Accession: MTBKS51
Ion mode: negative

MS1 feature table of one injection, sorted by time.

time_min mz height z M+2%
0.38 145.937 8.0e0 - -
0.39 156.894 1.0e1 - -
0.40 164.902 6.1e0 - -
0.41 183.018 1.6e1 - -
0.41 146.906 5.1e0 - -
0.42 190.932 2.0e1 - -
0.42 180.893 7.1e0 - -
0.43 100.935 6.1e0 - -
0.44 102.949 3.2e1 - -
0.44 162.986 1.7e1 - -
0.45 147.900 4.1e0 - -
0.46 134.989 1.8e1 - -
0.46 352.853 7.1e0 - -
0.46 164.890 5.1e0 - -
0.47 178.980 1.3e1 - -
0.47 118.996 1.0e1 - -
0.47 262.866 6.6e0 - -
0.47 161.894 6.1e0 - -
0.47 132.867 5.1e0 - -
0.47 117.932 5.1e0 - -
0.48 159.898 8.1e0 - -
0.50 134.986 1.7e1 - -
0.51 116.929 1.9e1 - -
0.52 162.895 1.4e1 - -
0.52 173.872 1.5e1 - -
0.52 103.920 1.1e1 - -
0.52 146.901 6.6e0 - -
0.54 146.936 1.8e1 - -
0.56 116.928 1.3e1 - -
0.57 263.869 1.0e1 - -
0.57 145.932 9.1e0 - -
0.57 136.911 4.1e0 - -
0.59 190.929 1.4e1 - -
0.59 101.946 7.1e0 - -
0.59 104.928 4.1e0 - -
0.61 158.895 6.1e0 - -
0.61 117.936 5.9e0 - -
0.62 178.842 5.1e0 - -
0.63 146.941 1.8e1 - -
0.63 129.933 4.1e0 - -
0.64 183.016 1.8e1 - -
0.64 103.923 1.5e1 - -
0.65 102.951 2.9e1 - -
0.65 173.874 1.8e1 - -
0.67 137.011 4.3e1 - -
0.67 206.971 2.2e1 - -
0.67 162.981 2.1e1 - -
0.67 105.939 4.1e0 - -
0.71 102.989 3.5e1 - -
0.71 772.807 2.8e1 - -
0.71 657.828 2.7e1 - -
0.71 660.818 2.1e1 - -
0.72 146.963 4.8e1 - -
0.72 1088.792 4.6e1 - -
0.72 1104.767 4.4e1 1 -
0.72 198.961 3.4e1 - -
0.72 1103.766 3.4e1 - -
0.72 458.870 2.8e1 - -
0.72 1005.761 2.6e1 - -
0.72 332.934 1.5e1 - -
0.73 428.914 5.3e1 - -
0.73 778.807 3.5e1 - -
0.73 788.797 2.2e1 - -
0.73 904.763 1.3e1 - -
0.73 131.986 1.3e1 - -
0.79 1289.473 5.4e1 - -
0.88 176.938 2.4e1 - -
0.89 367.105 5.7e1 - -
0.89 652.834 1.6e1 - -
0.90 570.885 1.8e1 - -
0.90 513.116 5.7e1 - -
0.90 399.981 2.0e1 - -
0.91 644.023 4.3e1 - -
0.91 434.963 4.2e1 - -
0.91 117.021 2.4e1 - -
0.92 549.050 5.1e1 - -
0.92 195.910 2.8e1 - -
0.94 469.010 5.1e1 - -
0.95 113.030 6.0e1 - -
0.95 161.046 4.6e1 - -
0.96 306.078 4.9e1 - -
0.96 101.026 4.6e1 - -
0.96 458.031 3.2e1 - -
0.96 513.027 5.6e1 - -
0.96 578.993 4.2e1 - -
0.97 957.079 5.7e1 - -
0.97 1091.004 5.6e1 - -
0.98 775.004 2.9e1 - -
0.99 360.715 5.8e1 - -
0.99 107.993 2.0e1 - -
1.00 368.824 5.8e1 - -
1.00 492.989 3.5e1 - -
1.01 323.027 4.1e1 - -
1.01 703.957 3.2e1 - -
1.01 520.713 1.8e1 - -
1.01 384.784 1.7e1 - -
1.01 113.025 1.6e1 - -
1.01 186.861 1.6e1 - -
1.01 142.999 5.2e1 - -
1.02 617.957 3.0e1 - -
1.02 716.949 2.7e1 - -
1.03 477.033 5.5e1 - -
1.03 325.902 1.9e1 - -
1.03 116.006 1.4e1 - -
1.04 738.922 3.8e1 - -
1.04 261.078 3.3e1 - -
1.04 463.036 2.6e1 - -
1.06 589.973 3.1e1 - -
1.06 248.853 2.1e1 - -
1.06 324.897 1.3e1 - -
1.06 163.062 1.2e1 - -
1.06 167.888 1.1e1 - -
1.06 765.859 8.1e0 - -
1.06 103.922 8.1e0 - -
1.07 716.927 1.3e1 - -
1.07 145.017 1.3e1 - -
1.07 343.119 1.7e1 - -
1.07 132.866 6.1e0 - -
1.08 388.037 1.0e1 - -
1.08 702.965 7.1e0 - -
1.08 161.052 7.1e0 - -
1.09 366.776 9.1e0 - -
1.10 366.787 9.1e0 - -
1.11 247.847 2.8e1 - -
1.11 259.024 2.1e1 - -
1.11 401.948 1.6e1 - -
1.11 134.021 1.4e1 - -
1.12 137.011 4.7e1 - -
1.12 116.928 1.3e1 - -
1.12 176.025 1.2e1 - -
1.12 284.907 1.3e1 - -
1.12 116.010 1.2e1 - -
1.13 567.063 1.8e1 - -
1.13 365.773 1.0e1 - -
1.14 403.972 1.0e1 - -
1.15 224.888 2.1e1 - -
1.15 183.019 1.2e1 - -
1.16 566.153 2.2e1 - -
1.16 620.018 2.1e1 - -
1.17 441.998 2.2e1 - -
1.17 602.130 2.0e1 - -
1.17 630.847 6.1e0 - -
1.18 504.169 3.4e1 - -
1.18 535.024 2.4e1 - -
1.18 160.006 1.2e1 - -
1.18 593.885 1.2e1 - -
1.18 259.021 1.6e1 - -
1.19 651.121 1.3e1 - -
1.19 362.982 1.1e1 - -
1.20 667.080 1.4e1 - -
1.20 189.009 9.1e0 - -
1.20 113.026 8.1e0 - -
1.21 457.966 3.1e1 - -
1.21 602.984 2.8e1 - -
1.21 345.032 2.3e1 - -
1.21 497.926 1.7e1 - -
1.21 145.011 1.0e1 - -
1.21 116.014 9.9e0 - -
1.21 424.017 9.1e0 - -
1.22 326.913 2.3e1 - -
1.22 417.949 2.3e1 - -
1.22 666.079 1.7e1 - -
1.22 314.999 1.2e1 - -
1.23 403.961 3.3e1 - -
1.23 288.065 2.5e1 - -
1.23 399.951 2.3e1 - -
1.23 346.036 2.1e1 - -
1.23 390.995 1.3e1 - -
1.23 404.970 1.2e1 - -
1.23 101.026 7.2e0 - -
1.23 143.000 5.8e1 - -
1.23 401.954 4.8e1 - -
1.23 541.946 1.0e1 - -
1.23 433.964 8.1e0 - -
1.24 566.043 2.2e1 - -
1.24 112.988 2.1e1 - -
1.24 497.938 8.1e0 - -
1.26 254.079 4.7e1 - -
1.26 605.009 1.1e1 - -
1.26 419.974 8.3e0 - -
1.27 494.945 2.5e1 - -
1.27 286.810 1.5e1 - -
1.28 410.926 1.6e1 - -
1.29 186.868 7.1e0 - -
1.29 428.945 1.9e1 - -
1.29 116.074 8.1e0 - -
1.30 456.947 5.4e1 - -
1.30 620.019 1.6e1 - -
1.30 183.015 1.2e1 - -
1.31 781.225 5.0e1 - -
1.31 259.015 3.2e1 - -
1.31 458.981 2.7e1 - -
1.31 557.948 1.8e1 - -
1.31 146.045 8.1e0 - -
1.32 346.049 4.8e1 - -
1.32 1002.203 2.7e1 - -
1.32 179.051 2.7e1 - -
1.32 892.933 1.6e1 - -
1.32 891.912 1.5e1 - -
1.33 388.034 1.7e1 - -
